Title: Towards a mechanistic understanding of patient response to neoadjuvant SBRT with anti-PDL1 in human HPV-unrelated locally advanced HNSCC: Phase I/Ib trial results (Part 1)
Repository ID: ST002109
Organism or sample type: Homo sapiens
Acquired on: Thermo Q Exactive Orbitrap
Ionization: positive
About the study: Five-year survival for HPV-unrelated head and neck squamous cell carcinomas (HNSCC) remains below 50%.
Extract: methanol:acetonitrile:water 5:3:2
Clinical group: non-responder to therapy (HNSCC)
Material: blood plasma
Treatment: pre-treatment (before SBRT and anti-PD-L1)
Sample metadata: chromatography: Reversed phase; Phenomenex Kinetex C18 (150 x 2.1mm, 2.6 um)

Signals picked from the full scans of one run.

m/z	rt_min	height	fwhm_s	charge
419.227	1.96	4.5e6	2	1
441.209	1.96	4.4e6	2	1
760.583	1.96	4.1e6	10	1
181.086	1.96	3.5e6	2	1
782.568	1.96	3.4e6	7	1
544.339	1.96	2.4e6	5	1
786.599	1.96	2.1e6	7	-
784.583	1.96	1.9e6	7	1
704.577	1.96	1.6e6	7	1
525.374	1.96	1.0e6	7	1
808.583	1.96	8.1e5	10	1
810.599	1.96	7.8e5	7	-
774.599	1.96	7.3e5	8	1
257.174	1.96	6.9e5	2	1
498.345	1.96	6.7e5	5	1
275.185	1.96	6.3e5	2	1
734.568	1.96	6.2e5	7	1
806.568	1.96	6.1e5	6	1
701.558	1.96	5.6e5	7	1
748.584	1.96	4.9e5	10	1
343.285	1.96	4.6e5	5	2
788.610	1.96	4.1e5	7	1
457.183	1.96	3.9e5	2	1
239.118	1.96	3.8e5	3	1
241.107	1.98	4.2e5	2	1
114.092	1.99	5.5e5	3	-
564.301	1.99	1.0e6	2	1
547.274	1.99	5.7e5	2	1
331.247	1.99	5.6e5	3	1
447.258	2.02	1.8e6	2	1
313.237	2.02	1.1e6	3	1
492.316	2.02	8.6e5	2	1
469.240	2.02	7.0e5	2	1
295.226	2.02	4.6e5	5	1
429.248	2.02	4.3e5	2	1
592.332	2.04	9.9e5	3	1
575.305	2.04	7.0e5	2	1
228.196	2.04	5.0e5	3	1
223.063	2.05	1.2e6	3	1
158.154	2.09	5.0e5	3	1
197.165	2.14	4.9e5	3	1
104.107	2.20	4.4e5	2	1
446.274	2.25	6.7e5	2	1
451.230	2.25	3.9e5	2	1
100.040	2.45	1.3e6	29	1
338.341	2.59	9.8e6	3	1
104.107	2.89	4.7e5	2	1
104.107	3.13	5.7e5	1	-
104.107	3.17	4.6e5	2	-
104.107	3.22	6.2e5	2	-
104.107	3.31	4.0e5	2	-
140.082	3.34	1.2e7	56	-
117.066	3.37	8.4e5	50	-
75.056	3.37	8.2e5	36	-
141.085	3.39	7.9e5	56	-
111.092	3.42	7.2e5	12	-
104.107	3.48	5.2e5	1	-
113.071	3.52	4.7e6	37	1
179.093	3.52	3.5e6	40	1
98.072	3.52	1.6e6	32	-
95.061	3.52	1.3e6	29	-
72.045	3.52	6.9e5	36	-
152.082	3.52	6.7e5	37	-
120.056	3.52	6.0e5	28	-
135.079	3.52	5.1e5	37	-
84.045	3.52	4.5e5	37	1
125.071	3.52	3.8e5	37	-
336.326	3.53	6.0e5	1	1
74.097	3.53	4.4e5	18	-
104.107	3.54	4.0e5	1	-
76.040	3.57	2.7e6	31	1
126.103	3.59	6.0e5	25	-
68.050	3.61	6.7e5	37	-
100.064	3.62	4.3e6	32	1
85.040	3.62	4.1e6	32	-
72.069	3.62	2.0e6	30	1
112.087	3.64	6.1e5	25	-
83.061	3.66	3.3e7	40	1
124.087	3.66	4.2e6	28	1
122.071	3.66	2.8e6	34	1
163.098	3.66	2.5e6	28	-
101.071	3.66	2.2e6	40	1
71.061	3.66	1.7e6	37	-
124.051	3.66	1.5e6	32	-
138.066	3.66	1.3e6	35	-
74.061	3.66	1.2e6	31	-
136.087	3.66	1.0e6	27	-
110.072	3.66	1.0e6	32	-
161.082	3.66	8.5e5	33	-
137.082	3.66	8.0e5	35	-
108.056	3.66	6.3e5	31	-
121.064	3.66	5.8e5	32	-
166.097	3.66	5.2e5	36	1
371.101	3.66	4.9e5	40	-
148.087	3.66	4.6e5	25	1
149.082	3.66	4.5e5	27	-
154.097	3.66	4.4e5	34	-
69.046	3.66	4.2e5	30	-
123.055	3.66	3.9e5	35	-
160.074	3.66	3.9e5	36	-
115.051	3.66	3.9e5	23	-
134.071	3.66	3.8e5	28	-
85.077	3.70	2.3e6	9	1
97.077	3.70	1.1e6	32	1
111.092	3.71	6.6e5	19	-
87.092	3.71	5.1e5	8	1
81.045	3.71	6.7e6	28	-
99.056	3.71	4.1e6	25	-
96.056	3.71	5.7e5	24	-
90.977	3.78	4.1e5	2	-
102.034	3.79	2.1e7	2	-
122.547	3.79	1.2e7	2	-
94.046	3.79	7.5e6	2	1
167.013	3.79	3.6e6	2	1
74.097	3.79	2.8e6	1	1
81.521	3.79	2.6e6	2	-
144.982	3.79	2.1e6	1	1
102.536	3.79	1.9e6	2	-
104.107	3.79	1.8e6	1	1
123.049	3.79	1.2e6	2	-
114.559	3.79	9.7e5	2	-
105.043	3.79	8.6e5	1	-
151.035	3.79	8.3e5	2	1
94.546	3.79	7.8e5	2	-
208.039	3.79	7.0e5	2	-
90.526	3.79	6.9e5	1	-
94.547	3.79	5.6e5	2	-
104.031	3.79	5.2e5	2	-
223.988	3.79	3.6e6	2	-
184.985	3.79	2.7e6	2	1
95.044	3.79	1.1e6	2	-
226.012	3.79	1.0e6	2	-
810.600	3.79	7.1e5	4	1
73.533	3.79	6.1e5	2	-
808.584	3.79	5.8e5	4	1
228.007	3.79	4.1e5	2	-
123.041	3.80	1.5e6	2	-
178.991	3.80	7.0e5	6	-
398.762	3.80	6.0e5	3	2
133.033	3.80	5.8e5	4	-
774.600	3.80	5.3e5	4	1
748.584	3.80	4.0e5	4	1
111.021	3.80	2.5e7	6	-
131.534	3.80	1.5e7	4	-
112.018	3.80	1.0e7	6	-
139.988	3.80	7.4e6	4	1
758.568	3.80	6.1e6	4	1
132.531	3.80	6.0e6	4	-
181.014	3.80	3.4e6	4	1
111.519	3.80	3.3e6	4	-
760.583	3.80	2.8e6	4	1
782.569	3.80	2.5e6	4	1
139.018	3.80	2.5e6	6	-
109.522	3.80	2.3e6	8	-
90.508	3.80	2.1e6	8	-
111.522	3.80	2.1e6	8	-
205.017	3.80	2.0e6	4	-
207.017	3.80	2.0e6	4	1
108.023	3.80	1.7e6	6	-
132.035	3.80	1.6e6	4	-
786.600	3.80	1.6e6	4	1
784.584	3.80	1.5e6	4	1
113.017	3.80	1.5e6	6	-
149.988	3.80	1.3e6	5	-
91.505	3.80	9.4e5	6	-
164.067	3.80	9.4e5	3	-
133.530	3.80	9.2e5	4	-
112.520	3.80	8.3e5	3	-
215.984	3.80	8.0e5	6	-
279.647	3.80	6.9e5	4	2
97.992	3.80	6.9e5	15	-
406.748	3.80	6.7e5	6	2
163.990	3.80	6.0e5	3	-
806.569	3.80	5.7e5	4	1
114.017	3.80	4.8e5	6	-
288.633	3.80	4.8e5	4	2
217.979	3.80	4.4e5	6	-
180.044	3.80	4.4e5	4	-
140.996	3.80	4.1e5	2	-
734.569	3.80	3.9e5	4	1
182.022	3.80	3.9e5	2	-
703.574	3.81	2.0e6	5	1
84.058	3.81	4.7e5	3	-
184.073	3.81	1.0e6	4	-
116.525	3.83	5.1e5	7	-
83.061	3.83	6.8e7	16	1
520.340	3.83	3.7e6	4	1
156.991	3.83	3.0e6	18	-
522.356	3.83	2.5e6	5	1
84.082	3.83	2.5e6	11	1
167.999	3.83	2.2e6	17	-
195.993	3.83	1.8e6	17	-
130.522	3.83	1.5e6	8	-
524.371	3.83	1.2e6	5	-
343.286	3.83	9.5e5	5	2
496.339	3.83	7.8e5	5	1
97.077	3.83	7.1e5	15	-
287.633	3.83	6.6e5	6	2
153.993	3.83	5.1e5	10	-
140.951	3.83	5.1e5	6	-
198.017	3.83	4.7e5	9	-
174.957	3.83	4.3e5	9	-
346.009	3.86	1.1e6	12	-
110.522	3.87	3.3e6	6	-
74.097	3.87	1.9e6	6	-
369.351	3.90	4.4e5	6	1
288.641	3.90	4.4e5	4	2
213.983	3.91	4.3e6	8	1
158.986	3.91	1.2e6	18	-
86.097	3.91	7.4e5	7	-
99.014	3.91	4.6e5	2	-
115.964	3.91	4.3e5	7	-
170.961	3.91	4.1e5	10	-
399.764	3.91	4.1e5	8	2
110.522	3.91	7.4e6	3	-
89.507	3.94	1.3e7	10	-
138.995	3.94	2.1e6	8	-
215.980	3.94	1.3e6	8	-
137.988	3.94	9.5e5	8	-
90.009	3.94	9.2e5	8	-
196.017	3.94	6.2e6	8	-
155.994	3.94	2.2e6	11	-
194.021	3.94	3.9e5	8	-
79.022	3.95	4.2e5	8	-
110.020	3.96	1.1e8	10	-
110.522	3.96	8.6e6	6	-
109.023	3.96	7.4e6	10	-
130.533	3.96	2.1e6	9	-
110.519	3.96	1.3e6	10	-
88.510	3.96	9.4e5	9	-
99.014	3.96	5.9e5	9	-
68.994	3.97	1.2e6	2	-
86.097	3.99	9.2e5	12	1
154.990	4.00	5.0e7	11	1
182.985	4.00	1.8e7	8	1
113.964	4.00	9.2e6	11	1
172.956	4.00	5.9e6	11	1
152.995	4.00	3.3e6	11	-
141.959	4.00	2.2e6	10	1
224.012	4.00	1.5e6	8	1
180.990	4.00	1.3e6	8	1
171.034	4.00	6.8e5	17	-
109.525	4.00	6.5e5	9	-
200.996	4.00	5.9e5	8	-
328.915	4.00	4.8e5	6	-
131.930	4.00	4.4e5	10	-
117.028	4.00	4.1e5	9	-
98.513	4.00	1.1e7	10	-
68.994	4.00	1.4e6	3	-
74.097	4.00	1.1e6	10	-
158.003	4.00	1.0e6	25	1
90.508	4.00	1.0e6	10	-
199.029	4.00	7.9e5	15	1
97.515	4.00	6.5e5	10	-
145.035	4.00	6.3e5	18	-
130.008	4.00	5.9e5	23	-
111.969	4.00	5.6e5	11	-
126.972	4.00	5.6e5	12	-
108.023	4.00	5.5e5	8	-
78.000	4.00	4.3e5	10	-
112.520	4.00	3.9e5	2	-
143.040	4.06	1.2e6	23	-
115.964	4.06	4.2e5	17	-
200.972	4.07	3.8e5	23	-
110.522	4.08	3.4e6	3	-
110.522	4.13	2.1e6	4	-
110.522	4.21	1.2e6	2	-
104.107	4.34	1.6e6	2	-
127.039	4.96	1.6e6	2	1
110.060	4.96	5.3e5	2	-
143.034	4.96	5.1e5	2	-
111.044	4.96	3.9e5	2	-
